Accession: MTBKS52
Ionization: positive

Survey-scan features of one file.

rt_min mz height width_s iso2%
0.06 112.957 1.5e1 7 -
0.08 115.963 1.1e1 5 -
0.13 142.961 1.1e1 12 -
0.13 258.886 1.0e1 4 -
0.15 112.959 1.1e1 2 -
0.16 135.943 1.3e1 2 -
0.17 145.933 2.1e1 4 -
0.21 135.947 1.1e1 4 -
0.23 139.966 1.0e1 5 -
0.24 186.959 2.5e1 7 -
0.24 117.936 2.0e1 12 -
0.27 130.965 4.9e1 7 -
0.28 143.961 2.5e1 13 -
0.35 130.969 3.3e1 7 -
0.37 114.967 1.1e1 16 -
0.39 135.949 1.0e1 5 -
0.40 145.932 2.7e1 14 -
0.41 186.959 1.9e1 7 -
0.41 118.941 1.2e1 16 -
0.44 156.967 1.0e1 4 -
0.51 107.952 1.1e1 13 -
0.51 112.959 1.0e1 10 -
0.57 145.931 2.7e1 3 -
0.61 135.945 1.5e1 6 -
0.62 159.966 1.0e1 4 -
0.64 117.936 2.3e1 8 -
0.65 143.958 1.9e1 4 -
0.68 146.167 2.7e1 4 -
0.69 130.017 1.4e1 4 -
0.70 441.874 4.9e1 3 -
0.70 330.846 3.8e1 3 -
0.70 105.003 3.6e1 4 -
0.70 446.823 3.6e1 3 -
0.70 132.999 3.5e1 4 -
0.70 475.777 3.4e1 3 -
0.70 612.887 3.4e1 3 -
0.70 222.905 2.5e1 3 -
0.70 149.956 2.5e1 5 -
0.70 399.823 2.0e1 3 -
0.71 100.025 5.3e1 4 -
0.71 410.924 5.2e1 3 -
0.71 527.874 5.1e1 3 -
0.71 129.031 5.1e1 3 -
0.71 526.892 4.7e1 4 -
0.71 555.857 4.5e1 4 -
0.71 301.900 4.4e1 3 -
0.71 285.893 4.2e1 4 -
0.71 296.944 4.1e1 3 -
0.71 327.896 3.9e1 3 -
0.71 483.849 3.4e1 3 -
0.71 368.868 2.2e1 4 -
0.71 156.014 2.2e1 3 -
0.71 170.072 1.3e1 4 -
0.71 711.797 1.1e1 3 -
0.71 647.816 1.0e1 4 -
0.71 110.267 1.0e1 2 -
0.72 117.945 5.1e1 4 -
0.72 256.942 4.9e1 3 -
0.72 269.948 3.9e1 3 -
0.72 386.916 3.7e1 3 -
0.72 115.992 2.5e1 4 -
0.72 286.894 1.7e1 3 -
0.73 123.042 3.0e1 4 -
0.73 145.942 2.4e1 6 -
0.73 447.818 1.8e1 4 -
0.77 426.819 5.3e1 2 -
0.78 1209.423 5.7e1 3 -
0.78 1249.420 4.5e1 3 -
0.79 999.519 5.7e1 3 -
0.79 1369.377 4.7e1 3 -
0.79 1594.238 3.9e1 3 -
0.84 312.823 3.7e1 3 -
0.85 120.064 3.8e1 3 -
0.86 177.064 5.4e1 3 -
0.86 434.909 1.7e1 4 -
0.87 176.887 2.2e1 4 -
0.88 203.054 4.3e1 4 -
0.89 564.215 5.7e1 2 -
0.89 202.950 1.5e1 5 -
0.90 166.913 1.0e1 3 -
0.92 161.093 4.6e1 4 -
0.92 265.018 3.7e1 7 -
0.92 264.021 3.4e1 3 -
0.94 708.209 4.9e1 3 -
0.94 1080.260 4.9e1 3 -
0.94 1054.806 4.3e1 2 -
0.94 525.652 3.2e1 2 -
0.94 542.127 3.0e1 3 -
0.94 448.165 2.8e1 2 -
0.94 432.166 2.6e1 2 -
0.95 112.050 5.1e1 2 -
0.95 900.198 5.0e1 2 -
0.95 109.027 4.4e1 2 -
0.95 475.172 3.6e1 3 -
0.95 383.838 2.1e1 4 -
0.96 217.128 5.5e1 2 -
0.96 836.118 5.1e1 3 -
0.96 133.060 3.3e1 4 -
0.96 631.140 3.2e1 4 -
0.96 776.111 5.5e1 5 -
0.96 264.017 3.4e1 6 -
0.96 115.040 2.5e1 5 -
0.97 859.116 5.5e1 5 -
0.98 495.017 4.5e1 6 -
0.99 499.104 2.7e1 4 -
0.99 494.004 2.3e1 6 -
0.99 205.951 2.0e1 3 -
0.99 972.044 1.3e1 2 -
1.00 897.076 2.2e1 3 -
1.00 433.015 2.1e1 4 -
1.01 460.200 3.9e1 4 -
1.01 533.061 1.7e1 3 -
1.04 366.100 1.3e1 3 -
1.04 133.057 1.2e1 3 -
1.05 393.977 1.3e1 4 -
1.06 369.008 1.5e1 7 -
1.07 247.041 4.9e1 7 -
1.07 113.962 2.0e1 6 -
1.07 177.959 1.2e1 2 -
1.07 324.978 1.4e1 3 -
1.08 277.026 3.3e1 4 -
1.10 322.970 4.5e1 4 -
1.10 205.952 3.1e1 5 -
1.10 141.963 2.2e1 8 -
1.10 159.946 1.6e1 5 -
1.12 334.968 2.3e1 3 -
1.12 326.967 1.1e1 2 -
1.13 382.082 3.4e1 2 -
1.13 348.065 2.2e1 5 -
1.14 277.029 3.6e1 5 -
1.14 157.011 2.4e1 7 -
1.14 189.042 1.3e1 6 -
1.15 113.966 2.3e1 6 -
1.15 139.025 1.6e1 4 -
1.17 276.120 5.3e1 4 -
1.17 325.040 3.3e1 3 -
1.18 147.075 2.0e1 6 -
1.18 169.991 1.1e1 5 -
1.19 113.964 2.9e1 5 -
1.19 382.086 1.5e1 3 -
1.20 396.037 1.5e1 9 -
1.20 259.959 1.3e1 5 -
1.23 148.061 2.1e1 13 -
1.23 277.101 3.3e1 4 -
1.23 382.074 1.6e1 5 -
1.23 143.961 1.2e1 11 -
1.24 263.017 4.8e1 2 -
1.25 128.952 3.2e1 19 -
1.25 158.964 2.9e1 8 -
1.25 157.017 1.8e1 5 -
1.26 145.965 1.6e1 5 -
1.27 152.056 3.6e1 4 -
1.28 247.038 3.2e1 8 -
1.30 136.063 4.1e1 3 -
1.30 112.052 2.9e1 2 -
1.30 130.970 2.0e1 6 -
1.31 261.056 4.3e1 3 -
1.33 364.067 5.3e1 4 -
1.33 161.092 4.4e1 3 -
1.34 124.040 2.4e1 3 -
1.36 242.991 4.9e1 4 -
1.36 113.962 3.1e1 8 -
1.36 130.967 2.4e1 19 -
1.37 113.966 2.9e1 15 -
1.38 381.080 2.4e1 6 -
1.40 286.975 1.3e1 5 -
1.40 263.016 1.8e1 7 -
1.41 141.960 4.4e1 19 -
1.41 322.083 2.0e1 7 -
1.42 269.970 3.1e1 2 -
1.42 277.027 1.9e1 5 -
1.42 145.013 1.4e1 5 -
1.42 399.944 1.2e1 4 -
1.43 465.969 2.0e1 4 -
1.44 191.018 1.9e1 4 -
1.44 435.961 1.4e1 4 -
1.44 189.041 1.3e1 15 -
1.45 261.052 2.7e1 4 -
1.46 461.976 2.5e1 3 -
1.46 453.967 1.0e1 4 -
1.47 320.145 2.6e1 3 -
1.47 464.985 2.2e1 3 -
1.48 113.024 5.5e1 3 -
1.48 247.128 3.7e1 3 -
1.48 228.045 3.1e1 4 -
1.48 123.008 1.6e1 3 -
1.49 141.017 5.6e1 4 -
1.49 449.970 5.0e1 5 -
1.49 222.057 4.2e1 4 -
1.49 673.169 3.2e1 4 -
1.49 347.971 1.6e1 3 -
1.50 189.125 4.4e1 2 -
1.50 335.946 3.6e1 4 -
1.50 442.979 3.5e1 4 -
1.50 436.982 1.8e1 2 -
1.50 568.142 1.7e1 4 -
1.50 130.052 1.4e1 10 -
1.50 431.945 1.4e1 3 -
1.50 451.970 1.3e1 4 -
1.50 289.975 1.3e1 4 -
